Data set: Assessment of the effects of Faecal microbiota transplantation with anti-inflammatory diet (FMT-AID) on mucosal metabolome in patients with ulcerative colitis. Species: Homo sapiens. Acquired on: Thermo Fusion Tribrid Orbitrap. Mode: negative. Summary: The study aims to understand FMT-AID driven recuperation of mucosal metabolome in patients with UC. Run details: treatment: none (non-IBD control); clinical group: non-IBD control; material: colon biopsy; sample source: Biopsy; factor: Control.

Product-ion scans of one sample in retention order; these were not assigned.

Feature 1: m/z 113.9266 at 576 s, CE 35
**>20%** 97.9308 / 113.9255
**5-20%** 82.1175 / 50.0123 / 69.0966

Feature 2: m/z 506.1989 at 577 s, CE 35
**>20%** 100.9332 / 130.9437 / 309.2791

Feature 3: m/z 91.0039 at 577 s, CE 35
**>20%** 54.8652 / 52.4272 / 57.8459 / 67.1666 / 54.4445 / 52.3894 / 51.0661

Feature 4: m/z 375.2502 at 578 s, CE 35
**>20%** 375.2472 / 329.0459
**5-20%** 231.0119 / 96.9922
**<5%** 155.0141 / 105.0173 / 309.0401 / 211.0058 / 152.9838 / 175.0198 / 233.1112 / 290.1825 / 133.0120 / 94.9964 / 291.1897 / 311.0352 / 100.9332 / 287.0492 / 163.0045

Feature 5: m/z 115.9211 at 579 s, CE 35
**>20%** 99.9253 / 115.9202

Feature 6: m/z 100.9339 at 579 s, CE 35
**>20%** 100.9329 / 89.0886 / 81.9260 / 71.0821 / 98.0455 / 87.1035

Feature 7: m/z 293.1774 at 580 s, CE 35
**>20%** 221.1540 / 236.1048 / 220.1463 / 193.1592
**5-20%** 293.1753 / 192.1150 / 136.0888 / 249.1853
**<5%** 205.1228 / 177.0915

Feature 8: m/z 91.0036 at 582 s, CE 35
**>20%** 88.9065 / 52.2125 / 79.6097 / 81.1648 / 71.2392

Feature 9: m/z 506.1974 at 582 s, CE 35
**>20%** 100.9332 / 130.9437 / 309.2791

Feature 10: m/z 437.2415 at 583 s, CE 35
**>20%** 61.9879
**5-20%** 152.9952 / 391.2835 / 78.9584

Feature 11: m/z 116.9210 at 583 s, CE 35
**>20%** 99.9253
**5-20%** 100.9255

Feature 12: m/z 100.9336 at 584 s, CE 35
**>20%** 100.9331 / 66.0761

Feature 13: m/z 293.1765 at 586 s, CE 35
**>20%** 221.1540 / 236.1047 / 220.1462
**5-20%** 293.1766 / 261.1489 / 192.1149 / 193.1591
**<5%** 205.1226 / 177.0914

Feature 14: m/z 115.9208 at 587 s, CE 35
**>20%** 99.9253 / 115.9202

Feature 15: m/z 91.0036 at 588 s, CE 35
**>20%** 56.9575 / 66.2858 / 50.3072 / 59.4116 / 67.4398

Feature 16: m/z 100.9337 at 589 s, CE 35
**>20%** 96.0430 / 95.0506 / 53.8957

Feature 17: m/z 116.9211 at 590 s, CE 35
**>20%** 99.9253
**5-20%** 100.9254

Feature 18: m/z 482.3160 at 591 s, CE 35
**>20%** 285.2699 / 482.3146 / 284.2671 / 283.2638
**5-20%** 196.0375 / 78.9586
**<5%** 197.0411

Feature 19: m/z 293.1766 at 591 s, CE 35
**>20%** 221.1540 / 236.1046 / 220.1462 / 293.1771
**5-20%** 78.9184 / 96.9597 / 192.1149 / 193.1592
**<5%** 249.1849

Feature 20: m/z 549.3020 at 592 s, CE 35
**>20%** 284.2668 / 481.3116 / 283.2635
**5-20%** 196.0374 / 549.2983

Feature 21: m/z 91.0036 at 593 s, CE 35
**>20%** 57.7080 / 56.0501 / 73.8673 / 65.3818 / 58.1294

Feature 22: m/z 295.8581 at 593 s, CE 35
**>20%** 80.9164
**5-20%** 251.8669 / 295.8565

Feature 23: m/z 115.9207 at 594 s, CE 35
**>20%** 99.9253 / 115.9202

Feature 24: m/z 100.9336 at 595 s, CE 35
**>20%** 100.9331 / 54.4139 / 72.3503 / 57.7205 / 90.4646 / 58.7485 / 54.4500 / 90.6358 / 56.2605

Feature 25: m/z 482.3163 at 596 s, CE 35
**>20%** 285.2699 / 482.3145 / 284.2670 / 283.2637
**5-20%** 196.0374 / 78.9586
**<5%** 140.0113

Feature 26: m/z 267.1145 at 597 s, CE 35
**>20%** 252.0897 / 205.1057 / 223.1332 / 195.0850 / 176.1154 / 135.0307 / 209.0714 / 192.1104 / 223.0872 / 179.1433 / 177.1231
**5-20%** 100.9332 / 194.0813 / 223.1161 / 98.9553 / 224.0947 / 251.0817 / 223.1697 / 204.1026 / 96.9595 / 166.0947 / 206.1134 / 130.9437 / 224.1067 / 178.0946 / 208.0761 / 175.1071 / 239.1188
**<5%** 249.0755 / 163.0584

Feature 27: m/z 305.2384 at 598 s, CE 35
**>20%** 305.2385
**5-20%** 261.2491
**<5%** 259.2419 / 207.2020 / 260.2457 / 287.2281 / 206.1989 / 233.2173 / 277.1807 / 205.1954 / 267.1064 / 96.9596 / 204.0782

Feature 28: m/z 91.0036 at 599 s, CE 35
**>20%** 72.6838 / 75.8813 / 68.1404 / 85.3424

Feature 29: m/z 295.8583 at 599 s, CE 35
**>20%** 80.9164
**5-20%** 251.8668 / 295.8564

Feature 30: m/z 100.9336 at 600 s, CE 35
**>20%** 100.9330 / 83.9303 / 54.8916 / 57.0149
